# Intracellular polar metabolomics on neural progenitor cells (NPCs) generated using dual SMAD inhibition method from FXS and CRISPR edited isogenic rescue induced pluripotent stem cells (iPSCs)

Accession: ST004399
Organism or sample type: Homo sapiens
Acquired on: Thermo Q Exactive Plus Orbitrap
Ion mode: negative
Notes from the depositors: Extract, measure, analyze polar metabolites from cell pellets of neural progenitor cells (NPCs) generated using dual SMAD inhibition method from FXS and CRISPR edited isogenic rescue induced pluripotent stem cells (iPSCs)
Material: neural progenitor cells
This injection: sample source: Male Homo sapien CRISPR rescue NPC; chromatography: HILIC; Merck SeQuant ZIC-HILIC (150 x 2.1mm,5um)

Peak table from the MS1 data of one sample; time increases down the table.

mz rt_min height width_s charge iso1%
530.326 2.06 1.8e5 11 1 31
621.305 2.06 9.7e4 10 1 30
209.154 2.07 5.7e5 9 - -
528.310 2.07 1.7e5 13 1 32
121.028 2.07 1.7e5 16 - -
209.094 2.07 1.2e5 6 - -
597.305 2.08 1.2e5 13 1 32
642.488 2.08 8.9e4 21 - -
500.279 2.10 7.1e5 10 1 28
616.472 2.10 4.0e5 21 - -
329.191 2.10 2.7e5 9 1 19
502.295 2.10 2.5e5 11 1 29
766.537 2.10 1.7e5 20 - -
169.123 2.10 1.5e5 14 - -
137.071 2.10 9.4e4 19 - -
823.583 2.10 8.2e4 7 - -
462.300 2.10 3.3e5 9 1 26
480.311 2.10 2.3e5 11 1 26
365.140 2.10 1.1e5 14 1 26
155.107 2.12 7.4e5 10 - -
763.562 2.12 4.9e5 26 1 46
464.315 2.12 2.3e5 10 1 26
849.472 2.12 2.2e5 13 - -
161.060 2.12 2.2e5 16 - -
893.499 2.12 2.1e5 13 1 42
107.037 2.12 1.7e5 7 - -
176.082 2.12 1.7e5 19 - -
188.093 2.12 1.4e5 9 - -
417.156 2.12 1.2e5 11 - -
937.524 2.12 1.2e5 10 - -
273.135 2.12 9.4e4 13 - -
114.935 2.12 9.1e4 11 - -
108.032 2.12 8.8e4 7 - -
166.017 2.12 8.3e4 29 - -
599.321 2.13 1.6e5 10 - -
158.126 2.15 3.9e5 11 - -
221.082 2.15 3.7e5 8 1 11
436.284 2.15 3.2e5 9 1 25
805.446 2.15 3.0e5 11 1 42
213.149 2.15 1.4e5 11 - -
221.094 2.15 1.0e5 7 - -
227.129 2.15 8.5e4 19 - -
582.342 2.15 4.6e5 10 1 30
617.475 2.15 1.5e5 30 - -
450.263 2.15 1.1e5 11 1 21
761.419 2.17 2.9e5 10 1 45
155.070 2.17 1.7e5 13 - -
177.055 2.17 1.7e5 11 - -
193.086 2.17 1.3e5 14 - -
584.358 2.17 1.2e5 11 1 27
113.060 2.17 1.1e5 19 - -
154.086 2.17 8.2e4 7 - -
435.252 2.17 2.5e5 11 1 27
452.279 2.17 2.2e5 10 1 22
677.397 2.17 7.4e4 11 1 38
556.326 2.19 5.2e5 10 1 28
119.049 2.19 2.5e5 10 - -
409.236 2.19 2.3e5 10 1 26
673.366 2.19 2.3e5 10 1 38
717.393 2.19 1.9e5 11 1 43
223.110 2.19 1.4e5 8 - -
482.255 2.19 1.3e5 14 2 52
765.574 2.19 1.2e5 26 - -
629.340 2.20 1.1e5 11 1 32
554.310 2.20 9.4e4 10 1 23
99.044 2.22 1.9e5 33 - -
141.091 2.22 1.2e5 29 - -
134.041 2.22 8.7e4 16 - -
199.115 2.24 5.1e5 10 - -
163.076 2.24 2.2e5 16 - -
806.594 2.24 8.5e4 10 - -
147.030 2.26 1.2e5 9 - -
134.894 2.26 1.0e5 26 - -
155.035 2.26 9.8e4 11 - -
143.070 2.26 8.9e4 14 - -
96.044 2.26 8.6e4 30 - -
242.176 2.27 6.4e5 7 1 15
644.503 2.27 9.0e4 41 - -
99.019 2.29 7.7e5 10 - -
76.003 2.29 4.3e5 7 - -
94.003 2.29 3.5e5 13 - -
152.046 2.29 3.0e5 17 - -
133.059 2.29 2.7e5 64 - -
113.034 2.29 2.3e5 36 - -
204.088 2.29 2.2e5 27 - -
196.062 2.29 2.2e5 50 - -
104.024 2.29 2.2e5 6 - -
115.050 2.29 2.1e5 7 - -
178.061 2.29 1.8e5 7 - -
153.030 2.29 1.7e5 9 - -
97.003 2.29 1.7e5 10 - -
147.084 2.29 1.7e5 10 - -
137.046 2.29 1.3e5 9 - -
203.057 2.29 1.3e5 13 - -
93.045 2.29 1.2e5 6 - -
218.068 2.29 1.1e5 6 - -
180.077 2.29 1.1e5 24 - -
136.014 2.29 1.1e5 7 - -
149.054 2.29 1.1e5 6 - -
158.054 2.29 1.1e5 9 - -
185.046 2.29 1.0e5 30 - -
178.073 2.29 9.7e4 11 - -
791.593 2.29 9.5e4 19 - -
94.040 2.29 9.2e4 7 - -
121.003 2.29 9.2e4 6 - -
84.044 2.29 8.7e4 16 - -
181.071 2.29 8.7e4 31 - -
126.019 2.29 8.7e4 16 - -
149.071 2.29 8.5e4 24 - -
138.055 2.29 8.5e4 21 - -
240.100 2.29 7.9e4 4 - -
217.073 2.29 7.4e4 9 - -
749.533 2.29 7.2e4 7 - -
415.140 2.31 1.7e5 7 1 20
201.113 2.31 9.0e4 13 - -
247.130 2.31 7.6e4 59 - -
229.108 2.31 7.3e4 13 - -
152.001 2.34 1.0e5 19 - -
185.118 2.34 9.1e4 16 - -
159.084 2.34 8.1e4 6 - -
173.118 2.34 7.8e4 13 - -
241.108 2.34 7.7e4 20 - -
514.285 2.34 9.8e4 11 1 26
207.012 2.36 3.0e5 9 - -
116.906 2.36 2.6e5 4 - -
720.899 2.36 2.6e5 10 2 93
82.945 2.36 7.8e4 30 - -
228.160 2.36 7.7e4 7 - -
127.075 2.38 2.1e5 9 - -
123.901 2.38 8.8e4 6 - -
151.075 2.38 7.9e4 6 - -
285.126 2.39 1.6e5 5 1 20
447.130 2.39 9.5e4 9 1 18
301.121 2.39 7.9e4 11 - -
171.102 2.41 2.9e5 16 - -
149.060 2.41 2.7e5 6 - -
215.092 2.41 2.0e5 10 - -
146.024 2.41 1.5e5 136 - -
157.086 2.41 1.3e5 44 - -
154.086 2.41 1.0e5 17 - -
215.997 2.41 7.6e4 6 - -
236.093 2.41 2.8e5 6 - -
556.234 2.41 2.7e5 5 1 26
378.242 2.41 7.2e4 7 - -
202.108 2.43 3.3e5 9 - -
254.698 2.43 2.9e5 5 - -
166.061 2.43 2.3e5 29 - -
191.093 2.43 2.3e5 10 - -
142.040 2.43 1.5e5 11 - -
162.030 2.43 1.3e5 33 - -
170.046 2.43 1.2e5 7 - -
122.071 2.43 1.2e5 41 - -
94.040 2.43 1.2e5 9 - -
137.023 2.43 1.1e5 219 - -
84.027 2.43 1.1e5 31 - -
187.097 2.43 1.1e5 20 - -
137.046 2.43 1.1e5 6 - -
125.071 2.43 1.0e5 17 - -
118.004 2.43 1.0e5 19 - -
93.045 2.43 9.5e4 9 - -
135.039 2.43 9.4e4 20 - -
149.054 2.43 9.3e4 6 - -
189.041 2.43 9.1e4 14 - -
201.089 2.43 8.9e4 10 - -
95.060 2.43 8.8e4 51 - -
155.070 2.43 8.1e4 11 - -
218.104 2.43 7.8e4 11 - -
283.119 2.44 2.5e5 10 1 14
309.102 2.44 2.4e5 5 1 22
524.208 2.44 1.6e5 6 1 28
330.204 2.44 8.4e4 10 - -
514.674 2.44 7.9e4 7 2 67
471.245 2.44 7.3e4 7 - -
160.062 2.45 2.3e5 21 - -
226.891 2.45 2.1e5 11 - -
116.901 2.45 1.5e5 13 - -
366.215 2.45 1.2e5 10 1 18
94.992 2.45 1.0e5 49 - -
172.070 2.45 9.7e4 10 - -
168.041 2.45 9.6e4 6 - -
501.666 2.45 9.5e4 7 2 73
108.032 2.45 8.1e4 6 - -
224.894 2.48 5.7e5 11 - -
222.897 2.48 5.6e5 11 - -
166.887 2.48 2.4e5 13 - -
213.077 2.48 9.8e4 110 - -
139.039 2.50 1.1e5 19 - -
766.538 2.50 8.1e4 19 - -
96.968 2.50 8.1e4 13 - -
172.991 2.53 2.8e5 10 - -
483.353 2.53 1.3e5 24 - -
100.984 2.53 1.2e5 42 - -
752.560 2.55 8.8e4 14 - -
134.041 2.55 8.5e4 6 - -
171.011 2.57 7.7e5 11 1 7
482.349 2.57 4.2e5 21 - -
121.059 2.57 7.5e4 6 - -
158.126 2.60 7.2e4 11 - -
149.000 2.62 1.5e5 13 - -
138.019 2.62 1.1e5 186 - -
